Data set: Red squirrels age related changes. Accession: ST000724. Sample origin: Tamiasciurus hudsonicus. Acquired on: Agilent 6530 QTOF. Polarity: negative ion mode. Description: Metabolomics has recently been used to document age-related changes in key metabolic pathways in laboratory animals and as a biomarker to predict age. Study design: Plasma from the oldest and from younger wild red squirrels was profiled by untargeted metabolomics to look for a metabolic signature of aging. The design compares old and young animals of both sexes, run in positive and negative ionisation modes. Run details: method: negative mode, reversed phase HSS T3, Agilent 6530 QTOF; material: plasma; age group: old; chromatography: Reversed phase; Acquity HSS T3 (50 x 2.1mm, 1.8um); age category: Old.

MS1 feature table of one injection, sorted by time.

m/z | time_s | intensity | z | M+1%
264.042 | 222 | 1.5e3 | - | -
339.059 | 223 | 1.5e3 | - | -
144.067 | 223 | 1.9e3 | - | -
333.041 | 223 | 1.8e3 | - | -
288.060 | 223 | 1.5e3 | - | -
253.062 | 224 | 3.6e3 | - | -
339.056 | 224 | 1.7e3 | - | -
215.033 | 225 | 3.2e3 | - | -
197.025 | 225 | 2.0e3 | - | -
217.033 | 226 | 1.2e3 | - | -
375.179 | 227 | 1.4e3 | - | -
242.941 | 228 | 1.2e3 | - | -
217.029 | 234 | 1.6e3 | - | -
121.030 | 235 | 1.2e3 | - | -
249.037 | 235 | 3.4e3 | 1 | 13
239.009 | 235 | 1.7e3 | - | -
400.162 | 236 | 2.8e3 | - | -
281.100 | 236 | 3.1e3 | 1 | 18
264.110 | 237 | 4.4e3 | 1 | 16
473.194 | 237 | 2.8e3 | 1 | 26
332.097 | 237 | 1.3e3 | - | -
308.136 | 237 | 1.3e3 | - | -
473.191 | 238 | 2.0e3 | 1 | 35
190.928 | 238 | 1.6e3 | - | -
131.070 | 239 | 1.2e3 | - | -
203.001 | 239 | 3.2e3 | - | -
308.048 | 240 | 1.6e3 | - | -
156.066 | 241 | 5.6e3 | - | -
175.023 | 245 | 1.3e3 | - | -
343.021 | 245 | 3.7e3 | 1 | 15
593.113 | 246 | 4.7e3 | 1 | 25
331.103 | 246 | 1.7e3 | - | -
164.836 | 246 | 2.9e3 | - | -
375.031 | 246 | 2.6e3 | - | -
321.065 | 246 | 1.8e3 | - | -
369.014 | 246 | 1.8e3 | - | -
365.003 | 246 | 1.5e3 | - | -
196.010 | 247 | 2.1e3 | - | -
137.024 | 250 | 5.0e3 | 1 | 11
308.079 | 250 | 1.7e3 | - | -
215.033 | 250 | 1.6e3 | - | -
190.054 | 251 | 6.6e3 | - | -
197.023 | 251 | 1.7e3 | - | -
180.973 | 254 | 1.7e3 | - | -
227.103 | 256 | 1.6e3 | - | -
161.045 | 258 | 2.7e3 | - | -
205.839 | 258 | 1.7e3 | - | -
360.092 | 259 | 2.5e3 | 1 | 20
387.129 | 259 | 2.0e3 | 1 | 23
222.077 | 260 | 3.8e3 | - | -
242.944 | 260 | 1.2e3 | - | -
349.070 | 261 | 2.3e3 | - | -
337.056 | 261 | 1.6e3 | - | -
158.082 | 263 | 2.1e3 | - | -
215.031 | 265 | 1.8e3 | - | -
259.128 | 265 | 1.2e3 | - | -
127.040 | 267 | 1.8e3 | - | -
189.011 | 268 | 1.4e3 | - | -
145.043 | 268 | 2.7e3 | - | -
281.101 | 269 | 3.0e3 | - | -
265.032 | 269 | 1.7e3 | - | -
187.014 | 270 | 4.2e3 | - | -
214.032 | 270 | 1.2e3 | - | -
259.010 | 271 | 1.7e3 | - | -
205.839 | 276 | 2.3e3 | - | -
207.836 | 276 | 1.9e3 | - | -
102.957 | 278 | 1.4e3 | - | -
164.929 | 279 | 1.5e3 | - | -
259.130 | 282 | 5.2e3 | 1 | 13
207.051 | 283 | 2.0e3 | - | -
215.032 | 283 | 1.6e3 | - | -
475.146 | 283 | 1.4e3 | - | -
242.943 | 284 | 1.2e3 | - | -
242.996 | 285 | 6.2e3 | - | -
250.034 | 285 | 1.7e3 | - | -
182.046 | 286 | 5.4e3 | 1 | 10
249.088 | 289 | 1.2e3 | - | -
158.081 | 291 | 1.2e3 | - | -
151.039 | 291 | 3.3e3 | 1 | 14
381.080 | 292 | 5.2e3 | 1 | 19
349.071 | 292 | 6.6e3 | 1 | 15
371.052 | 292 | 4.0e3 | 1 | 20
465.137 | 292 | 3.2e3 | 1 | 28
281.100 | 292 | 2.6e3 | - | -
259.013 | 292 | 1.7e3 | - | -
265.033 | 292 | 1.2e3 | - | -
514.133 | 293 | 1.9e3 | 1 | 33
437.957 | 293 | 1.7e3 | 1 | 27
376.089 | 293 | 1.7e3 | - | -
291.894 | 294 | 1.6e3 | - | -
255.822 | 295 | 3.1e3 | - | -
308.113 | 295 | 2.5e3 | 1 | 27
289.897 | 295 | 1.5e3 | - | -
330.096 | 295 | 7.0e3 | 1 | 17
357.109 | 295 | 5.7e3 | 1 | 25
236.009 | 295 | 5.5e3 | 1 | 11
214.028 | 295 | 5.0e3 | - | -
257.819 | 295 | 2.8e3 | - | -
338.892 | 295 | 2.6e3 | - | -
340.889 | 295 | 2.2e3 | 1 | 22
